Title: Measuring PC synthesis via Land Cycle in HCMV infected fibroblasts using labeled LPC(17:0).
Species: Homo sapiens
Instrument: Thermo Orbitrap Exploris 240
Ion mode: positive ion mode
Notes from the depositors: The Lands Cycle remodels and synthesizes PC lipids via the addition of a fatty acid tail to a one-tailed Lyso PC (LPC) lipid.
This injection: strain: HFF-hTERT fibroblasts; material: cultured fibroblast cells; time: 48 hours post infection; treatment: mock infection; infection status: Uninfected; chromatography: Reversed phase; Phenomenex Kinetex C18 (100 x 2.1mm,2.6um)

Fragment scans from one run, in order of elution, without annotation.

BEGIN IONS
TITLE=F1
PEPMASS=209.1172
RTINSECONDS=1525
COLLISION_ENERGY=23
209.1172 999
135.0804 697
END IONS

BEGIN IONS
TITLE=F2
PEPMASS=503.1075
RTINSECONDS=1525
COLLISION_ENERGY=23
415.0377 999
202.0659 850
299.0617 844
359.0261 544
375.6849 445
101.8577 434
281.0515 413
149.0453 370
END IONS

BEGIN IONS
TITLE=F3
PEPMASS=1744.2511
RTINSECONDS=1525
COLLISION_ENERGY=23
228.9585 999
228.9738 723
202.0892 445
1426.0808 335
193.7326 252
638.8757 248
179.7221 243
END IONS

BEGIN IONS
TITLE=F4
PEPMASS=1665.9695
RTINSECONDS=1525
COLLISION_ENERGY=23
403.9788 999
328.2014 875
1021.1606 871
1203.1851 859
919.6321 854
338.2701 845
227.4913 835
178.2931 792
END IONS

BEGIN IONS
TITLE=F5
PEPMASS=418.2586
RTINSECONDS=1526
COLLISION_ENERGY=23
228.9624 999
202.0894 585
198.7612 300
268.9223 294
76.0425 280
206.1048 280
353.9745 274
168.9881 269
END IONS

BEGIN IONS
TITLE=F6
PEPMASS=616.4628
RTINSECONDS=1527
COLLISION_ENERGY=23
202.0891 999
133.3010 720
215.1402 709
130.2679 614
130.2812 596
368.8401 566
END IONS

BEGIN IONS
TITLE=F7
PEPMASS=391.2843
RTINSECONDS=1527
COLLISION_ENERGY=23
228.9629 999
91.7611 827
171.6850 811
237.9894 723
239.5239 719
147.7460 694
178.8375 690
73.3241 688
END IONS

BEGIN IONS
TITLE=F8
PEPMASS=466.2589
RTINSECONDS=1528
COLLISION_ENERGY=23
217.2461 999
376.4592 933
368.7596 861
237.7491 830
END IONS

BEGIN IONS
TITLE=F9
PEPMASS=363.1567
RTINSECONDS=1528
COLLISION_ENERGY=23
363.1563 999
228.9713 253
228.9589 239
131.9910 205
162.8490 195
51.0195 187
113.1190 187
155.1366 181
51.9060 178
END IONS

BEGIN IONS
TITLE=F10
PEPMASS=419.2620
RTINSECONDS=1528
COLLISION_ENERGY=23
256.1395 999
208.2492 987
282.9050 943
76.1058 765
END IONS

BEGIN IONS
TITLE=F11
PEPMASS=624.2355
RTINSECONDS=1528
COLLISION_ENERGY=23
228.9648 999
274.8629 529
523.0936 522
525.5871 518
66.9955 509
303.0176 480
END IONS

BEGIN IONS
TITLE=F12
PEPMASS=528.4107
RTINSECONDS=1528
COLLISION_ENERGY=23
228.9619 999
158.8617 168
334.7336 142
393.2277 134
END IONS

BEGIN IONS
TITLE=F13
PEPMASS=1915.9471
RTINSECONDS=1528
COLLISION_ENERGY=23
202.0892 999
1516.2322 565
1418.8615 529
154.5621 513
536.3683 505
160.7492 495
204.7037 469
229.1740 460
188.2103 448
311.5373 433
END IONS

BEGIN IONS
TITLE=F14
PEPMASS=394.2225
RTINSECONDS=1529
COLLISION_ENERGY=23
202.0894 999
228.9683 711
102.9137 508
51.9464 476
253.8548 463
152.8978 445
252.8214 426
351.0307 413
END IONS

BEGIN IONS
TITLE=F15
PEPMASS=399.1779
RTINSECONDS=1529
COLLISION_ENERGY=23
399.1776 999
228.9641 50
240.0917 26
132.1398 21
193.1999 21
82.8920 21
51.9874 20
153.0526 20
338.6799 20
101.9046 19
END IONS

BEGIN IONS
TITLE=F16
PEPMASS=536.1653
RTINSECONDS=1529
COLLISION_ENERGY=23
202.0893 999
299.0613 604
230.8998 507
373.8293 485
281.0513 452
264.1257 436
437.4529 428
58.9168 425
159.0775 416
143.0896 401
END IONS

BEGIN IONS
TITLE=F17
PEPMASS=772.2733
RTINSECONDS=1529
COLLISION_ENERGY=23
618.9352 999
482.3734 865
547.5459 766
261.1147 761
221.0844 752
80.9478 747
462.0229 718
357.7276 691
END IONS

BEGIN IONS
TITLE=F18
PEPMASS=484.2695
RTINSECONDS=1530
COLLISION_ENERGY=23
484.2756 999
228.9620 972
202.0894 452
482.3637 224
282.7536 218
88.9782 211
381.7051 210
END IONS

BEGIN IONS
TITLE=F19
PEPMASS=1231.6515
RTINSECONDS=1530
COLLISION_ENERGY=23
228.9626 999
624.2347 866
725.5934 835
367.9552 786
128.8433 746
311.1950 693
END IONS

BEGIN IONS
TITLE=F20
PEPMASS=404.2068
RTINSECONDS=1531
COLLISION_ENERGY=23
202.0778 999
228.9597 603
224.2221 170
83.0135 169
77.0931 168
277.2717 166
347.4304 161
END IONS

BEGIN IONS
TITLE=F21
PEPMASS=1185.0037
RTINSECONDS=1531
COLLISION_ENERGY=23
228.9634 999
202.0774 977
874.2529 164
522.3630 158
407.7913 157
1126.2317 154
131.8503 148
562.0044 146
291.7913 137
END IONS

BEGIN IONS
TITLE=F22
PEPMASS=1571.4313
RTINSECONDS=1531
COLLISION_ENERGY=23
202.0779 999
485.5662 191
1292.6865 185
371.4156 174
656.3597 173
190.8086 165
181.4565 165
177.9642 163
538.2977 162
540.4435 161
END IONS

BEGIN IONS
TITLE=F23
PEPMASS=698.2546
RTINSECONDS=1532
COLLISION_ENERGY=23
202.0778 999
239.0947 175
228.8912 175
203.0834 158
182.1411 153
223.2151 147
END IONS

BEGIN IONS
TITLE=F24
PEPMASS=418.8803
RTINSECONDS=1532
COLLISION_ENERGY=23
202.0775 999
203.0828 266
228.9618 263
228.9739 241
63.9894 189
84.9942 179
277.1313 178
282.2573 168
347.9671 167
67.0965 165
END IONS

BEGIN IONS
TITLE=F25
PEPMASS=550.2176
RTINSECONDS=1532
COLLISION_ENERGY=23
202.0780 999
228.9666 282
371.4340 190
304.9514 181
79.0413 180
303.1218 176
363.0117 164
353.1600 159
END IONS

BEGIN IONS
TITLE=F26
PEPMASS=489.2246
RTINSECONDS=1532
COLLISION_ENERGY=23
489.2251 999
202.0779 361
400.9864 65
95.9565 58
94.0420 56
166.8437 55
102.9277 50
END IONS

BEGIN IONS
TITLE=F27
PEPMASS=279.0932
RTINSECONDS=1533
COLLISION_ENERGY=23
279.0934 999
202.0781 361
180.1684 74
59.9542 70
267.8369 68
95.9710 65
147.0864 60
65.0447 59
END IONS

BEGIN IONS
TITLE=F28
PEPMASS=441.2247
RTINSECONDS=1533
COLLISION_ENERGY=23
441.2242 999
202.0894 69
172.9960 37
77.9668 37
83.1008 35
END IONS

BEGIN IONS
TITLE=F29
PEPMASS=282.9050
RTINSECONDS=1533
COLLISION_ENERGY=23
228.9607 999
169.1772 802
69.9699 759
157.1145 706
END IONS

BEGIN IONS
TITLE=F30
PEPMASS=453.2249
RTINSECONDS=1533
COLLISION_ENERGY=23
228.9584 999
228.9747 858
453.2249 719
379.1200 248
445.8427 244
233.0388 239
304.3270 221
269.7262 216
115.8390 213
267.8141 208
END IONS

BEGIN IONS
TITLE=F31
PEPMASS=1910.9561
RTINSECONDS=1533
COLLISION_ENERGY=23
228.9658 999
658.6867 122
946.6646 121
464.1441 116
END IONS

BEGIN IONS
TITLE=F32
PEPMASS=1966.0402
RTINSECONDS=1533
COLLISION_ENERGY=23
202.0895 999
1464.2493 824
1852.2338 802
906.4894 772
833.0359 739
624.2498 731
835.8493 719
254.4250 704
158.7622 693
178.4608 660
END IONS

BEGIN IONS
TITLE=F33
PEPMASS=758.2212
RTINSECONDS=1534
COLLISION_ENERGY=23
299.0618 999
429.0884 598
355.0694 512
503.1074 485
415.0372 417
281.0508 344
359.0284 314
239.0954 172
221.0841 122
341.0184 117
END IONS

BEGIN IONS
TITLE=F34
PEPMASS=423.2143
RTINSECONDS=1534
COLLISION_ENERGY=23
423.2137 999
228.9607 86
417.3797 62
143.1111 59
104.9254 50
121.0350 47
END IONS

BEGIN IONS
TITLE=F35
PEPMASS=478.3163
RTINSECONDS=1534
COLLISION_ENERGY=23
228.9656 999
224.9456 853
88.9784 848
379.9289 824
416.3181 805
175.9046 785
59.8985 778
229.8630 739
END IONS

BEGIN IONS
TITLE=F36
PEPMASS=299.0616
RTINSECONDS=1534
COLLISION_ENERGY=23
225.1270 999
202.0893 797
299.0617 584
100.0202 459
162.2048 441
68.9310 384
END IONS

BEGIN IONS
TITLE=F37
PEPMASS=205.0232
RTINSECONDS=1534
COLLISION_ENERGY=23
205.0234 999
88.9784 155
157.9672 76
88.9480 70
END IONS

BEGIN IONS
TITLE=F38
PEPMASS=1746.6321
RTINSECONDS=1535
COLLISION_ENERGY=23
202.0894 999
228.9642 776
1349.5166 771
1465.5874 619
167.7153 574
468.8438 523
396.7872 521
641.8310 518
314.6067 510
151.6728 500
END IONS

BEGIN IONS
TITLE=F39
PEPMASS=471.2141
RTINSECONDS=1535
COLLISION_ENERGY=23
471.2147 999
228.9591 645
228.9745 312
192.0615 166
464.0726 155
390.8195 134
446.6513 132
112.9840 114
END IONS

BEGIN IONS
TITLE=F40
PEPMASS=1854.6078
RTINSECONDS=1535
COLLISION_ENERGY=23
202.0892 999
752.8799 659
464.2393 653
956.6409 569
250.5648 565
1483.4861 522
477.6833 486
END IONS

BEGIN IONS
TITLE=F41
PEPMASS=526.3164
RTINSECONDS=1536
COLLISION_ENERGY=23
202.0892 999
228.9651 666
71.9366 637
329.0318 586
233.7717 556
64.0639 500
END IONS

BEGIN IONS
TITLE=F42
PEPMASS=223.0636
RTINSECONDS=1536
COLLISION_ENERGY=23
223.0638 999
202.0894 267
197.9527 168
51.9920 165
172.8566 165
212.7486 160
65.9987 160
134.8716 146
END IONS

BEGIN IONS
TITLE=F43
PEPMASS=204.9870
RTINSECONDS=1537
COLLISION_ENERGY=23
204.9869 999
202.0893 318
88.9780 162
87.0632 134
46.9229 126
END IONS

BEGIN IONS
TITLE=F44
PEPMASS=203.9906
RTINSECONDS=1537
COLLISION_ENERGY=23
203.9906 999
65.9572 184
126.8302 156
62.9682 133
END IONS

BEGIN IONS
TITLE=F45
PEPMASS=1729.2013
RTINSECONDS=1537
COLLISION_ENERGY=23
228.9692 999
847.4320 982
202.0892 941
878.3148 720
1012.0767 716
276.1347 688
1366.1166 677
624.2672 676
261.4417 668
1122.3820 664
END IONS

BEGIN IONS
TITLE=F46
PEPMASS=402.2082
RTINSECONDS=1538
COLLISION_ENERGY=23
88.9782 999
51.8952 959
365.6551 885
51.0652 879
219.2451 878
228.8833 875
END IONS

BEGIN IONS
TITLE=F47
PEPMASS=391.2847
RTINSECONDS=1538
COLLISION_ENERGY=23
88.9783 999
368.0489 875
110.6461 826
51.2788 770
107.6722 716
82.4092 715
55.7095 713
115.4491 710
57.1832 700
77.8322 700
END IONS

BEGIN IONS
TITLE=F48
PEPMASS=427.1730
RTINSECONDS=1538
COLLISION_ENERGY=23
427.1735 999
228.9643 470
96.8553 266
155.1413 204
END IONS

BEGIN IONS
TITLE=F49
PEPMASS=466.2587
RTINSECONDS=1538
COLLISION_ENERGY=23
228.9698 999
226.7387 979
56.9043 955
72.0765 899
228.9577 871
END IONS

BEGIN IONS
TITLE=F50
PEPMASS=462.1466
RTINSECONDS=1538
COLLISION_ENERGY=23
301.2214 999
244.7694 916
114.3187 885
314.4328 853
99.5327 849
59.5223 832
102.4043 795
61.8590 778
END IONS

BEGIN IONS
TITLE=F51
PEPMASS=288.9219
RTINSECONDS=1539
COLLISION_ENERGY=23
202.0893 999
220.9347 976
228.9668 851
90.9769 716
56.8952 491
55.0407 487
68.0194 448
END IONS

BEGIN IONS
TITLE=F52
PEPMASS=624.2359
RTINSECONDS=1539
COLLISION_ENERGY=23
228.9657 999
168.1377 619
70.9029 568
67.9191 519
73.9298 504
END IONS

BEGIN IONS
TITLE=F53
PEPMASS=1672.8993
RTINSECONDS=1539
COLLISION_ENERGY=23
202.0893 999
591.4344 628
496.7964 500
220.3580 487
END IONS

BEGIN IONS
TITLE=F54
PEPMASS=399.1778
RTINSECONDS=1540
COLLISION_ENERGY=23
399.1776 999
228.9667 32
89.0088 22
360.6983 20
END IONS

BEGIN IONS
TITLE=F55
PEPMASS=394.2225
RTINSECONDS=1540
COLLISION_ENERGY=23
228.9654 999
123.0865 532
162.0678 530
92.0460 517
364.0771 446
END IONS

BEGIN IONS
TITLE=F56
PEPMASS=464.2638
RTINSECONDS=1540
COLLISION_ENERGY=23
202.0893 999
134.0204 546
154.1714 463
410.4629 456
51.0746 427
END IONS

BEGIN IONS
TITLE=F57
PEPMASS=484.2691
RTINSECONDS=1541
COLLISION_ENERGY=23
484.2745 999
228.9718 706
228.9587 593
336.2241 342
354.7875 334
288.1915 267
END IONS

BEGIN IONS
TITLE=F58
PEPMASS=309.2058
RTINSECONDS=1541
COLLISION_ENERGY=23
228.9639 999
202.0661 676
144.0010 530
268.7614 469
92.0749 468
56.9496 460
257.9868 439
66.0379 390
67.0831 388
END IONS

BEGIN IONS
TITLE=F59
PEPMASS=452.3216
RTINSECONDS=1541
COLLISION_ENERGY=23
94.0473 999
133.1281 981
364.3314 951
233.2580 922
END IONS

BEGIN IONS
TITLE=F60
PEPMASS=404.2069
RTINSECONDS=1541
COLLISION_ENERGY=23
228.9624 999
332.9645 628
199.0934 591
176.8982 557
END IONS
